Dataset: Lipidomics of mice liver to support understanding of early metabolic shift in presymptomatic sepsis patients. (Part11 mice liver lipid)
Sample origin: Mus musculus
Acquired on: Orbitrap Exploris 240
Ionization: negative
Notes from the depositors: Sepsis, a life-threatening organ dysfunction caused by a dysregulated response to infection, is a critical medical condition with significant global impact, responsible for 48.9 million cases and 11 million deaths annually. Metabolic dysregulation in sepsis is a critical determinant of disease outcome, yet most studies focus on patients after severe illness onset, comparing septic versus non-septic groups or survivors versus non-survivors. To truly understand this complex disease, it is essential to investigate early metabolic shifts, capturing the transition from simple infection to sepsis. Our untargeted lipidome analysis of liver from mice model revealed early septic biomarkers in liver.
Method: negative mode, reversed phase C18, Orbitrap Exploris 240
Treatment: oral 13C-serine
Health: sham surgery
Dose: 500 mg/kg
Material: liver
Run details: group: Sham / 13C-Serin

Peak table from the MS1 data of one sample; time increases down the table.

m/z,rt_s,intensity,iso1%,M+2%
204.974,255,1.3e5,-,-
808.037,255,1.3e5,-,-
793.502,257,1.1e5,60,-
815.081,258,1.4e5,79,62
916.007,261,5.7e5,-,-
919.004,261,1.3e5,69,28
904.985,261,9.2e4,-,-
731.067,261,8.7e4,-,-
914.009,261,4.5e5,84,-
574.451,261,2.0e5,40,-
924.038,261,2.0e5,62,86
849.112,261,1.1e5,67,56
779.115,261,1.0e5,-,-
789.144,262,2.5e5,69,61
877.117,262,2.5e5,82,77
780.116,262,8.7e4,-,-
803.104,263,4.3e5,80,68
917.007,263,3.3e5,85,-
905.978,263,1.6e5,74,70
903.980,264,1.3e5,-,-
875.143,264,1.3e5,81,-
781.114,264,1.1e5,52,-
792.142,264,9.4e4,49,-
308.907,264,9.4e4,-,-
850.037,265,1.4e5,60,95
871.009,265,1.1e5,-,-
203.074,265,9.6e4,-,-
769.502,265,5.7e5,56,13
797.126,265,1.2e5,-,-
820.065,265,1.1e5,-,-
782.041,265,1.1e5,-,-
824.084,265,1.0e5,-,-
639.127,266,5.1e5,49,39
805.076,266,4.5e5,70,54
769.148,266,4.1e5,68,55
593.122,266,3.3e5,-,-
815.972,266,2.9e5,53,56
824.004,266,2.4e5,53,80
813.974,266,2.4e5,69,-
203.087,266,2.3e5,-,-
723.050,266,2.2e5,62,-
683.135,266,1.7e5,60,46
595.121,266,1.6e5,46,-
1188.252,266,1.5e5,110,79
771.109,266,1.5e5,64,49
718.995,266,1.4e5,45,88
1097.200,266,1.2e5,-,-
737.012,266,1.1e5,-,-
739.012,266,1.1e5,-,-
201.071,266,1.0e5,-,-
738.011,266,9.7e4,-,-
729.025,266,9.4e4,40,93
778.048,266,9.2e4,-,-
784.049,267,3.1e5,-,-
788.074,267,2.8e5,78,98
722.050,267,2.7e5,-,-
594.122,267,2.3e5,-,-
1098.202,267,1.7e5,73,-
798.098,267,1.5e5,-,-
768.073,267,1.2e5,53,48
823.082,267,1.1e5,-,-
300.902,267,9.7e4,-,-
356.923,267,8.8e4,-,-
736.011,267,8.6e4,-,-
753.964,267,5.7e5,61,-
695.130,267,4.8e5,59,48
785.050,267,2.6e5,65,-
780.044,267,1.9e5,42,-
786.999,267,1.8e5,60,66
953.121,267,1.6e5,79,-
706.023,267,1.5e5,36,42
761.997,267,1.4e5,42,-
776.971,267,1.1e5,-,-
704.025,268,1.2e5,49,-
564.344,269,5.7e5,36,8
618.477,269,2.6e5,43,8
574.451,269,1.3e5,32,-
346.177,270,1.4e5,21,-
789.144,273,1.2e5,72,57
207.837,275,1.9e5,-,-
725.122,277,1.7e5,64,44
669.120,277,1.1e5,69,37
829.134,278,3.9e5,69,55
848.058,278,1.1e5,80,103
579.070,278,1.1e5,60,46
858.087,278,9.0e4,60,-
618.477,279,1.1e5,39,-
695.129,282,3.4e5,49,32
440.889,283,4.8e5,-,-
917.168,283,3.4e5,81,86
908.061,283,2.6e5,-,-
943.068,283,2.5e5,-,-
372.901,284,4.7e5,-,-
944.065,284,4.6e5,-,-
920.029,284,4.2e5,71,62
846.166,284,4.1e5,-,-
310.931,284,3.7e5,-,-
886.130,284,3.7e5,-,-
889.173,284,2.8e5,-,-
839.173,285,4.8e5,-,-
926.141,285,3.3e5,70,-
888.126,285,3.0e5,-,-
952.095,285,2.8e5,-,-
915.192,285,2.5e5,75,-
919.031,285,2.5e5,-,-
864.194,285,2.3e5,-,-
800.161,285,1.8e5,-,-
847.161,285,6.2e5,55,35
872.184,285,4.9e5,-,-
905.063,285,4.5e5,-,-
871.184,285,4.3e5,-,-
201.071,285,4.2e5,-,-
907.060,285,4.0e5,-,-
837.174,285,4.0e5,-,-
508.876,285,3.6e5,-,-
857.116,285,3.6e5,-,-
917.080,285,2.7e5,81,-
891.171,285,2.5e5,-,-
576.863,285,2.2e5,-,-
706.820,285,1.8e5,-,-
941.146,286,4.1e5,81,70
378.918,286,4.1e5,-,-
227.494,286,3.7e5,-,-
828.197,286,3.6e5,-,-
847.087,286,3.6e5,-,-
638.834,286,2.9e5,-,-
683.439,286,1.7e5,-,-
879.157,286,5.1e5,-,-
845.165,286,3.6e5,-,-
570.846,286,3.0e5,-,-
925.141,287,5.5e5,-,-
887.130,288,2.8e5,-,-
942.068,288,2.6e5,-,-
890.172,288,1.6e5,-,-
888.051,288,4.3e5,39,-
906.062,288,3.3e5,-,-
918.032,288,2.6e5,-,-
908.059,288,2.0e5,-,-
618.477,288,1.5e5,-,-
857.519,289,1.4e5,52,-
368.889,289,9.3e4,-,-
945.066,289,8.7e4,-,-
819.518,291,5.5e5,46,-
695.130,292,3.6e5,50,31
653.087,294,1.0e5,-,-
924.038,295,4.1e5,62,86
905.979,295,4.0e5,51,60
903.979,295,2.3e5,66,-
699.095,295,2.0e5,53,32
920.168,295,1.7e5,50,46
869.010,295,1.4e5,63,109
787.147,295,1.3e5,60,-
940.089,295,1.3e5,-,-
203.074,295,1.2e5,-,-
937.015,295,9.8e4,61,71
909.974,295,8.6e4,-,-
877.114,296,6.5e5,69,79
779.116,296,6.0e5,71,91
857.131,296,4.1e5,86,58
783.112,296,2.6e5,36,-
799.140,296,2.5e5,68,45
806.135,296,2.5e5,-,-
807.135,296,2.2e5,82,44
955.097,296,1.5e5,82,78
873.008,296,1.1e5,-,-
938.090,296,1.1e5,77,-
949.120,296,9.5e4,-,-
965.990,296,9.9e4,74,59
798.529,300,2.4e5,58,19
829.134,302,1.1e5,63,55
784.492,302,1.3e5,48,-
848.544,304,1.9e5,53,19
953.123,307,1.3e5,95,95
588.466,308,3.0e5,37,-
693.998,308,1.6e5,58,-
727.032,308,1.1e5,-,-
697.992,308,1.1e5,-,-
795.517,308,1.1e5,46,-
696.996,308,9.6e4,-,-
709.181,309,2.2e5,57,41
745.111,309,2.1e5,61,58
764.037,309,1.8e5,57,85
754.008,309,1.4e5,49,99
461.116,309,1.4e5,30,29
711.143,309,8.6e4,54,-
708.021,310,4.6e5,38,19
738.135,310,4.5e5,67,51
235.926,310,4.0e5,-,-
728.108,310,3.8e5,64,81
249.978,310,3.6e5,-,-
718.047,310,3.4e5,31,-
822.529,310,2.2e5,61,-
225.897,310,2.1e5,-,-
662.083,310,2.1e5,60,46
239.949,310,2.0e5,-,-
231.932,310,2.0e5,-,-
352.854,310,1.9e5,-,-
774.065,310,1.3e5,34,56
255.822,310,1.3e5,-,-
579.161,310,1.2e5,52,32
